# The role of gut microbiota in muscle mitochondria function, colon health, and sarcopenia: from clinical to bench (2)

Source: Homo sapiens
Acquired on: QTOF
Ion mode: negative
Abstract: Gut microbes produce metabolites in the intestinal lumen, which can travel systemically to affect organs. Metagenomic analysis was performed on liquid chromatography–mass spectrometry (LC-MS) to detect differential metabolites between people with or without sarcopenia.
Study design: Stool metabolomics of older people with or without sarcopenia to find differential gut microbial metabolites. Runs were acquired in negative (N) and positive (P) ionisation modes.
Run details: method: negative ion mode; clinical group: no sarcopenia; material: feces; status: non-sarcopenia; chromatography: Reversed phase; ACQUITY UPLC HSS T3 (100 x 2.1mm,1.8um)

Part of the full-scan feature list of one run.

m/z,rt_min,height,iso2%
210.949,7.33,1.5e3,-
245.895,7.34,2.4e3,-
213.149,7.37,2.0e3,-
389.269,7.38,3.9e3,-
209.949,7.42,1.0e4,-
243.899,7.42,7.2e3,-
197.906,7.42,1.8e3,-
554.122,7.47,1.5e3,-
391.285,7.48,3.7e4,2
451.305,7.48,1.4e4,4
427.261,7.48,1.1e4,22
783.575,7.48,9.5e3,10
471.241,7.48,4.5e3,6
476.261,7.48,1.5e3,-
552.125,7.48,1.4e3,-
781.559,7.50,2.5e3,-
389.269,7.51,1.2e4,-
449.290,7.51,4.0e3,-
425.245,7.51,2.1e3,-
421.128,7.54,1.2e3,-
437.239,7.57,4.4e3,-
374.244,7.57,2.9e3,-
410.220,7.57,1.7e3,-
219.977,7.58,3.0e3,-
434.265,7.58,1.7e3,-
436.335,7.58,1.4e3,-
239.128,7.60,1.4e3,-
141.017,7.63,1.3e3,-
424.245,7.64,3.1e3,-
389.268,7.65,1.2e3,-
225.926,7.66,2.0e3,-
210.949,7.66,1.6e3,-
216.880,7.66,1.3e3,-
157.123,7.69,4.1e3,-
473.217,7.72,4.7e3,-
449.173,7.72,1.6e3,39
59.015,7.72,1.2e3,-
313.238,7.73,2.6e3,-
437.341,7.75,1.4e3,-
436.336,7.76,2.3e3,-
313.237,7.84,2.2e3,-
171.139,7.88,2.6e3,-
229.181,7.91,4.7e3,-
211.946,7.91,1.6e3,-
209.949,7.92,1.2e4,-
227.165,7.97,1.4e3,-
243.899,7.99,9.6e3,-
438.261,7.99,4.8e3,-
245.895,8.00,3.2e3,-
453.230,8.00,1.1e3,-
197.906,8.03,2.0e3,-
783.577,8.11,5.5e4,8
391.285,8.11,4.3e4,2
427.261,8.11,2.3e4,25
451.305,8.11,2.3e4,3
134.894,8.11,1.5e4,29
61.989,8.11,3.4e3,-
476.262,8.11,2.6e3,-
805.557,8.11,1.9e3,-
449.242,8.11,1.2e3,-
491.209,8.11,1.1e3,-
438.261,8.15,8.4e3,-
243.899,8.21,8.7e3,-
197.906,8.22,1.7e3,-
209.949,8.23,1.0e4,13
245.895,8.24,3.0e3,-
427.260,8.29,1.8e3,30
391.284,8.30,6.3e3,-
389.269,8.31,3.9e3,-
61.989,8.32,3.6e3,-
449.290,8.32,2.4e3,-
452.264,8.32,1.5e3,-
425.245,8.32,1.3e3,-
536.261,8.35,2.2e4,14
874.684,8.35,2.1e4,9
134.894,8.35,2.0e4,-
136.891,8.35,5.3e3,-
895.659,8.35,1.3e3,36
436.337,8.35,1.6e5,7
499.332,8.35,7.8e4,6
873.679,8.35,2.3e4,-
550.328,8.35,3.4e3,-
472.312,8.35,3.2e3,34
521.313,8.35,2.6e3,12
435.329,8.35,1.2e3,-
185.154,8.44,2.2e3,-
118.919,8.45,3.5e3,-
216.880,8.46,1.1e3,-
243.196,8.47,2.9e3,-
209.949,8.53,7.7e3,-
225.926,8.55,1.3e3,-
210.949,8.57,1.2e3,-
211.946,8.59,1.3e3,-
452.277,8.69,1.2e4,4
243.899,8.74,1.0e4,-
245.895,8.74,3.2e3,-
197.906,8.74,2.0e3,-
554.344,8.76,9.7e3,6
557.319,8.76,5.8e3,-
530.300,8.77,3.1e3,29
271.227,8.78,4.1e3,-
612.259,8.78,2.0e3,-
480.308,8.78,1.9e3,-
239.067,8.81,1.7e3,-
537.323,8.85,2.0e3,-
209.949,8.89,4.9e3,17
225.926,8.89,1.1e3,-
146.966,8.95,1.5e3,-
478.292,8.97,1.1e3,-
199.170,9.03,1.8e3,-
436.282,9.03,1.7e3,-
257.211,9.07,1.5e3,-
114.934,9.10,2.1e3,-
116.929,9.24,5.4e4,-
117.929,9.24,4.8e3,-
297.243,9.25,7.5e3,-
568.359,9.35,1.4e3,-
571.334,9.35,1.1e3,-
100.926,9.48,1.1e3,-
199.170,9.57,1.6e3,-
205.159,9.59,2.4e3,-
213.186,9.59,1.3e3,-
535.308,9.73,1.9e3,-
335.235,9.84,2.4e3,41
299.258,9.85,3.1e4,2
265.147,10.07,1.2e3,-
297.243,10.09,2.0e3,-
153.868,10.12,1.5e3,-
253.793,10.12,1.1e3,-
216.853,10.34,1.3e3,-
99.926,10.60,1.0e4,-
283.263,10.60,2.1e3,-
161.914,11.02,5.2e3,-
134.894,11.05,6.8e4,26
115.921,11.05,6.7e3,-
132.900,11.05,2.0e3,-
234.819,11.10,1.8e3,-
982.987,11.22,1.9e3,-
325.183,11.25,1.1e3,-
384.934,11.26,2.2e3,-
498.914,11.46,2.7e3,-
378.917,11.75,2.4e3,-
1035.990,11.79,6.4e3,-
248.960,11.81,8.9e3,-
154.973,11.82,6.2e3,-
281.247,11.83,1.6e3,-
393.892,11.85,1.3e3,-
362.940,11.89,5.0e3,-
113.989,11.92,1.9e3,-
1033.988,11.97,4.1e5,-
68.996,11.97,9.4e3,-
112.986,11.99,1.2e5,-
116.929,12.08,1.2e5,-
158.939,12.08,2.7e4,2
99.926,12.08,1.6e4,3
117.929,12.08,9.6e3,-
114.934,12.08,3.5e3,-
146.966,12.08,3.2e3,-
61.989,12.08,2.4e3,-
118.927,12.08,2.1e3,-
114.949,12.08,2.1e3,-
201.906,12.08,1.5e3,-
143.991,12.08,3.8e3,-
194.988,12.09,2.4e3,-
101.002,12.09,1.4e3,-
141.017,12.10,1.4e5,-
417.321,12.10,3.9e4,2
59.015,12.10,2.0e4,-
305.022,12.10,1.8e4,-
387.025,12.10,1.5e4,-
223.020,12.10,8.4e3,-
469.028,12.10,7.2e3,-
551.031,12.10,3.9e3,-
118.918,12.12,4.2e4,-
283.028,12.13,2.6e3,-
102.923,12.13,2.1e3,-
381.008,12.13,1.3e3,-
299.005,12.13,4.0e3,-
393.276,12.13,3.1e3,27
201.025,12.14,2.5e4,10
343.036,12.14,9.9e3,22
501.025,12.14,1.5e3,-
441.016,12.14,1.3e3,-
157.035,12.14,1.1e3,-
359.014,12.15,1.6e4,12
517.002,12.15,4.2e3,22
456.994,12.15,3.0e3,-
378.983,12.16,3.9e3,-
377.986,12.16,1.4e3,-
674.991,12.16,1.2e3,-
217.003,12.17,1.7e5,1
374.992,12.17,6.7e4,9
532.980,12.17,1.7e4,9
173.013,12.17,7.5e3,-
690.968,12.17,4.3e3,15
550.953,12.17,3.3e3,46
708.941,12.17,1.5e3,-
772.970,12.17,1.2e3,31
536.972,12.17,1.2e3,-
234.975,12.18,1.6e4,36
